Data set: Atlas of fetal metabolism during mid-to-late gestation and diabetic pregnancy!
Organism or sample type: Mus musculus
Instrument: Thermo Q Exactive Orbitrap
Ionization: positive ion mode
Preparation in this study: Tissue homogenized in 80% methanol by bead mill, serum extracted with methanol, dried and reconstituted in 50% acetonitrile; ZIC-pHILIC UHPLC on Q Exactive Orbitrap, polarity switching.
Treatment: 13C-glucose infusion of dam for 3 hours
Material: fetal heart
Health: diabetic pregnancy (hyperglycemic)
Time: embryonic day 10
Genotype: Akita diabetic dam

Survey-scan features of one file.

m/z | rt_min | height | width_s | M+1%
261.946 | 10.19 | 6.8e3 | 24 | -
318.939 | 10.19 | 5.9e3 | 59 | -
137.980 | 10.19 | 5.5e3 | 28 | -
313.000 | 10.19 | 5.3e3 | 28 | -
143.011 | 10.19 | 4.6e3 | 31 | -
340.081 | 10.25 | 6.6e4 | 21 | 12
362.063 | 10.25 | 2.1e4 | 17 | -
351.937 | 10.25 | 5.4e3 | 35 | -
162.113 | 10.31 | 1.8e4 | 38 | -
254.161 | 10.31 | 1.7e4 | 35 | -
445.165 | 10.31 | 5.2e3 | 39 | -
309.166 | 10.36 | 7.8e4 | 24 | 14
217.007 | 10.36 | 5.7e4 | 17 | -
657.122 | 10.36 | 5.5e4 | 17 | -
156.949 | 10.36 | 4.7e4 | 17 | -
232.985 | 10.36 | 3.1e4 | 17 | -
346.054 | 10.36 | 2.5e4 | 14 | -
147.113 | 10.36 | 2.3e4 | 45 | -
238.038 | 10.36 | 1.9e4 | 17 | -
215.973 | 10.36 | 1.8e4 | 17 | -
669.079 | 10.36 | 1.5e4 | 14 | -
231.951 | 10.36 | 1.3e4 | 14 | -
190.050 | 10.36 | 1.2e4 | 429 | -
172.923 | 10.36 | 1.2e4 | 14 | -
86.097 | 10.36 | 1.2e4 | 31 | -
219.005 | 10.36 | 9.1e3 | 14 | -
212.212 | 10.36 | 8.9e3 | 225 | -
268.104 | 10.36 | 7.1e3 | 31 | -
250.180 | 10.36 | 7.0e3 | 415 | -
195.065 | 10.36 | 6.1e3 | 374 | -
143.154 | 10.36 | 6.1e3 | 201 | -
226.180 | 10.36 | 5.9e3 | 357 | -
104.099 | 10.36 | 5.4e3 | 24 | -
307.083 | 10.42 | 1.4e5 | 17 | 26
134.967 | 10.42 | 1.2e5 | 17 | -
195.025 | 10.42 | 1.2e5 | 17 | 9
315.158 | 10.42 | 9.2e4 | 17 | 13
257.153 | 10.42 | 8.6e4 | 24 | 8
211.003 | 10.42 | 6.2e4 | 14 | -
252.029 | 10.42 | 5.5e4 | 14 | -
